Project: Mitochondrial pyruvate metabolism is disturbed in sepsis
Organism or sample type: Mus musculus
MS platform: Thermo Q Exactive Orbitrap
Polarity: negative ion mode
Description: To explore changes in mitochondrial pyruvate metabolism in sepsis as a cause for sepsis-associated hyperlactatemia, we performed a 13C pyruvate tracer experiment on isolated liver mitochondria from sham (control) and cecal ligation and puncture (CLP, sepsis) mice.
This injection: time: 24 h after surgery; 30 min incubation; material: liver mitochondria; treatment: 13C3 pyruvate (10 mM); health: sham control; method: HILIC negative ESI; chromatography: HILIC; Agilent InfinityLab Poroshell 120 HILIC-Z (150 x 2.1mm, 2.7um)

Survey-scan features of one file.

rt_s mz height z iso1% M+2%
1543 337.211 7.7e5 - - -
1543 196.170 6.0e5 - - -
1543 498.288 5.9e5 - - -
1544 283.209 3.6e6 1 8 -
1544 318.227 9.7e5 - - -
1544 329.287 8.2e5 - - -
1544 214.144 2.2e6 1 14 -
1544 286.201 1.6e6 - - -
1545 363.226 7.0e5 - - -
1546 267.207 7.1e5 - - -
1547 193.123 5.2e5 - - -
1547 359.224 4.6e5 - - -
1548 242.175 1.3e7 1 14 -
1548 327.227 1.8e6 1 21 -
1548 243.159 9.5e5 - - -
1549 196.134 2.2e6 - - -
1550 311.204 1.4e6 - - -
1550 357.310 6.3e5 - - -
1551 324.180 7.2e5 - - -
1551 262.144 5.7e5 - - -
1551 359.253 1.3e6 1 24 -
1551 298.273 1.1e6 - - -
1552 310.201 8.4e6 - - -
1552 264.196 2.4e6 - - -
1552 102.056 2.1e6 - - -
1552 308.185 1.3e6 - - -
1553 321.253 4.6e5 - - -
1553 329.243 1.9e6 1 18 -
1553 99.009 9.4e5 - - -
1553 223.133 7.5e5 - - -
1553 415.316 6.3e5 - - -
1553 383.289 5.8e5 - - -
1553 239.128 5.6e5 - - -
1554 239.059 3.4e6 - - -
1554 100.077 1.0e6 - - -
1554 335.209 5.4e5 - - -
1556 176.909 9.0e5 - - -
1556 192.139 9.0e5 - - -
1556 240.058 5.3e5 - - -
1557 186.150 1.8e6 - - -
1557 223.028 1.1e6 - - -
1557 291.170 6.7e5 - - -
1557 445.185 6.4e5 - - -
1559 292.190 1.7e6 1 18 -
1559 325.200 5.5e5 - - -
1559 484.374 4.7e5 - - -
1560 316.211 1.1e6 - - -
1560 327.263 5.2e5 - - -
1560 322.200 7.7e5 - - -
1560 411.321 7.2e5 - - -
1560 335.251 6.2e5 - - -
1560 174.908 5.9e5 - - -
1562 334.248 3.4e6 - - -
1562 173.909 5.2e5 - - -
1564 207.138 7.9e5 - - -
1565 354.226 7.7e6 1 20 -
1565 386.272 4.4e6 1 9 -
1566 386.308 7.8e5 - - -
1566 314.232 7.7e5 - - -
1567 283.102 2.3e6 - - -
1567 187.134 8.7e5 - - -
1568 211.133 8.0e6 1 13 -
1568 385.305 3.7e6 - - -
1568 170.910 4.9e5 - - -
1569 167.144 5.7e5 - - -
1570 237.136 5.4e5 - - -
1570 198.186 1.1e7 - - -
1571 239.066 2.6e6 - - -
1571 155.108 1.5e6 - - -
1571 296.131 4.7e5 - - -
1572 368.315 5.6e5 - - -
1572 365.242 1.9e6 - - -
1572 395.253 1.1e6 - - -
1573 326.195 2.0e6 - - -
1573 279.206 1.5e6 - - -
1573 384.256 1.1e6 - - -
1573 264.159 6.0e5 - - -
1573 324.235 5.9e5 - - -
1575 221.154 1.0e6 - - -
1575 383.253 4.8e6 - - -
1575 236.104 1.2e6 - - -
1576 416.020 1.5e6 - - -
1577 140.108 2.3e6 - - -
1577 194.154 8.4e5 - - -
1577 335.232 5.6e5 - - -
1577 220.146 5.1e5 - - -
1578 547.327 5.9e5 - - -
1578 326.232 8.1e6 1 18 -
1578 267.215 7.5e5 - - -
1579 323.232 2.9e6 - - -
1579 334.200 4.8e5 - - -
1580 183.186 1.7e6 - - -
1580 309.169 1.4e6 1 18 -
1581 355.221 9.0e5 - - -
1581 315.190 7.3e5 - - -
1582 250.180 1.2e6 - - -
1582 381.237 6.9e5 - - -
1582 363.226 1.0e6 - - -
1582 351.226 4.9e5 - - -
1582 427.353 4.6e5 - - -
